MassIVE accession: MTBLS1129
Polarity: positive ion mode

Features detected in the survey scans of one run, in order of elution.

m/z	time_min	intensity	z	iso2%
257.975	2.13	1.2e4	-	-
271.913	2.13	3.5e3	-	-
377.687	2.13	2.2e3	-	-
384.113	2.14	9.2e3	1	-
430.721	2.14	3.2e3	2	-
347.849	2.15	6.2e3	-	-
521.267	2.16	4.2e3	2	-
201.124	2.16	3.2e3	-	-
360.497	2.16	2.2e3	-	-
407.211	2.16	2.0e3	-	-
325.916	2.16	2.2e3	-	-
240.965	2.16	1.9e3	-	-
169.976	2.17	2.3e3	-	-
431.531	2.17	2.3e3	3	-
506.260	2.17	2.6e3	-	-
307.936	2.17	2.0e3	-	-
260.925	2.17	2.0e3	-	-
506.459	2.18	3.4e3	-	-
632.823	2.18	2.4e3	-	-
506.662	2.18	2.3e3	-	-
257.979	2.18	1.3e4	-	-
282.907	2.18	3.6e3	-	-
236.073	2.19	6.0e3	-	-
264.168	2.19	2.2e3	-	-
208.116	2.20	2.3e3	-	-
201.043	2.20	3.8e3	-	-
218.974	2.20	3.5e3	-	-
98.536	2.20	2.0e3	-	-
247.952	2.20	2.0e3	-	-
256.951	2.21	2.3e3	-	-
219.896	2.21	1.9e3	-	-
516.764	2.21	3.3e3	2	-
257.975	2.22	1.2e4	-	-
216.086	2.22	2.2e3	-	-
259.981	2.22	2.1e3	-	-
118.122	2.22	7.7e3	-	-
316.142	2.22	4.1e3	2	-
258.133	2.22	2.6e3	-	-
275.107	2.22	2.1e3	-	-
200.995	2.22	2.1e3	-	-
417.244	2.23	6.1e3	1	-
593.326	2.23	4.5e3	1	-
446.261	2.23	4.4e3	1	-
384.184	2.23	1.9e3	2	-
365.210	2.23	1.1e4	2	-
169.976	2.23	2.3e3	-	-
365.710	2.24	3.6e3	2	-
485.359	2.24	2.9e3	-	-
249.918	2.24	2.0e3	-	-
325.921	2.24	1.9e3	-	-
259.977	2.25	2.2e3	-	-
420.258	2.26	2.4e3	-	-
391.229	2.26	7.4e3	3	-
242.002	2.26	3.2e3	-	-
270.195	2.27	5.0e3	-	-
213.111	2.27	2.3e3	-	-
229.155	2.27	7.1e3	-	-
270.191	2.27	5.0e3	-	-
304.175	2.27	2.5e3	-	-
422.730	2.27	1.9e3	2	-
272.933	2.28	9.0e3	-	-
308.952	2.28	2.5e3	-	-
500.924	2.29	2.4e3	3	-
147.037	2.29	2.2e3	-	-
257.979	2.29	1.3e4	-	-
202.013	2.29	7.9e3	-	-
255.003	2.29	2.4e3	-	-
245.914	2.29	2.1e3	-	-
239.149	2.30	1.1e4	1	-
360.019	2.30	8.7e3	1	47
201.109	2.30	5.6e3	-	-
392.706	2.30	2.7e3	-	-
136.062	2.30	1.1e4	1	-
231.907	2.30	5.1e3	-	-
320.079	2.30	4.3e3	-	-
353.219	2.30	3.9e3	-	-
392.955	2.30	2.5e3	-	-
230.138	2.31	5.7e3	-	-
236.989	2.31	3.2e3	-	-
308.956	2.31	2.6e3	-	-
347.693	2.31	2.0e3	-	-
544.058	2.31	2.0e3	-	-
569.067	2.32	2.8e3	2	-
569.318	2.32	2.4e3	-	-
551.558	2.32	2.2e3	-	-
357.080	2.32	2.2e3	-	-
325.921	2.32	1.9e3	-	-
241.999	2.33	2.8e3	-	-
347.225	2.33	2.3e3	-	-
491.716	2.33	1.9e3	-	-
229.152	2.33	5.2e3	-	-
170.059	2.34	1.3e4	-	-
289.049	2.34	1.1e4	1	-
159.089	2.34	8.7e3	-	-
132.080	2.34	7.5e3	-	-
130.064	2.34	5.7e3	-	-
373.002	2.34	5.4e3	-	-
229.155	2.34	5.0e3	-	-
142.065	2.34	4.3e3	-	-
302.195	2.34	3.2e3	-	-
622.827	2.34	2.4e3	-	-
193.521	2.34	2.2e3	-	-
160.076	2.34	2.1e3	-	-
273.075	2.34	2.0e3	-	-
178.134	2.34	8.7e3	1	-
117.057	2.34	7.5e3	-	-
622.325	2.34	6.5e3	-	-
115.053	2.34	6.4e3	-	-
306.038	2.34	5.1e3	-	-
622.072	2.34	4.7e3	2	-
284.071	2.34	3.8e3	-	-
498.062	2.34	2.8e3	-	-
497.864	2.34	2.5e3	-	-
391.011	2.34	2.3e3	-	-
498.262	2.34	2.2e3	-	-
311.029	2.34	2.0e3	-	-
227.081	2.35	4.4e3	-	-
302.078	2.35	3.8e3	-	-
250.080	2.35	2.0e3	-	-
590.312	2.36	6.1e3	-	-
590.060	2.36	4.1e3	2	-
255.010	2.36	2.5e3	-	-
590.810	2.36	2.1e3	-	-
101.950	2.36	2.1e3	-	-
717.595	2.36	2.0e3	2	-
472.451	2.36	2.0e3	-	-
708.358	2.37	9.7e3	2	-
708.108	2.37	6.7e3	2	-
566.891	2.37	6.7e3	-	-
567.089	2.37	5.5e3	-	-
566.691	2.37	4.2e3	-	-
567.288	2.37	3.7e3	-	-
574.480	2.37	3.0e3	-	-
717.847	2.37	2.9e3	-	-
529.274	2.37	2.6e3	-	-
529.031	2.37	2.1e3	-	-
734.301	2.37	6.7e3	1	-
70.012	2.37	6.7e3	-	-
567.295	2.37	2.5e3	-	-
529.024	2.37	2.0e3	2	-
386.627	2.38	6.9e3	2	-
271.916	2.38	3.7e3	-	-
302.197	2.38	2.5e3	-	-
190.004	2.38	1.9e3	-	-
441.331	2.38	8.8e3	1	-
221.169	2.38	6.5e3	-	-
282.907	2.38	3.8e3	-	-
114.091	2.38	3.3e3	-	-
301.075	2.38	2.5e3	-	-
281.113	2.39	4.1e3	-	-
275.987	2.39	2.4e3	-	-
682.038	2.39	2.3e3	3	-
231.907	2.39	5.2e3	-	-
316.052	2.39	3.1e3	-	-
245.914	2.40	2.2e3	-	-
259.974	2.40	1.9e3	-	-
435.235	2.40	1.9e3	2	-
437.260	2.40	5.3e3	2	-
692.044	2.40	3.8e3	3	-
236.992	2.40	3.5e3	-	-
89.506	2.40	2.7e3	-	-
147.034	2.40	2.1e3	-	-
197.172	2.41	1.2e4	-	-
271.913	2.41	3.9e3	-	-
590.303	2.41	2.4e3	-	-
249.918	2.41	2.4e3	-	-
218.977	2.41	3.0e3	-	-
346.221	2.41	2.6e3	-	-
590.053	2.41	2.0e3	-	-
261.143	2.42	8.0e3	-	-
307.937	2.42	2.0e3	-	-
281.055	2.42	4.9e3	-	-
258.979	2.42	2.6e3	-	-
275.984	2.42	2.5e3	-	-
676.336	2.43	8.5e3	-	-
676.085	2.43	5.6e3	2	-
442.558	2.43	3.7e3	3	-
676.836	2.43	3.2e3	-	-
230.889	2.43	3.0e3	-	-
547.623	2.43	2.8e3	3	-
378.631	2.43	2.7e3	-	-
685.817	2.43	2.4e3	2	-
718.308	2.43	2.2e3	-	-
901.111	2.43	1.9e3	3	-
231.910	2.43	5.2e3	-	-
558.290	2.43	4.1e3	-	-
558.037	2.43	3.7e3	2	-
241.995	2.43	3.0e3	-	-
321.135	2.43	2.2e3	-	-
219.896	2.43	1.9e3	-	-
667.080	2.44	6.4e3	-	-
300.199	2.44	2.8e3	-	-
475.917	2.44	2.1e3	3	-
216.083	2.44	2.1e3	-	-
533.865	2.44	7.5e3	-	-
666.826	2.44	5.1e3	2	-
533.665	2.44	4.6e3	-	-
534.065	2.44	4.5e3	-	-
667.578	2.44	2.4e3	-	-
155.153	2.45	8.8e3	1	-
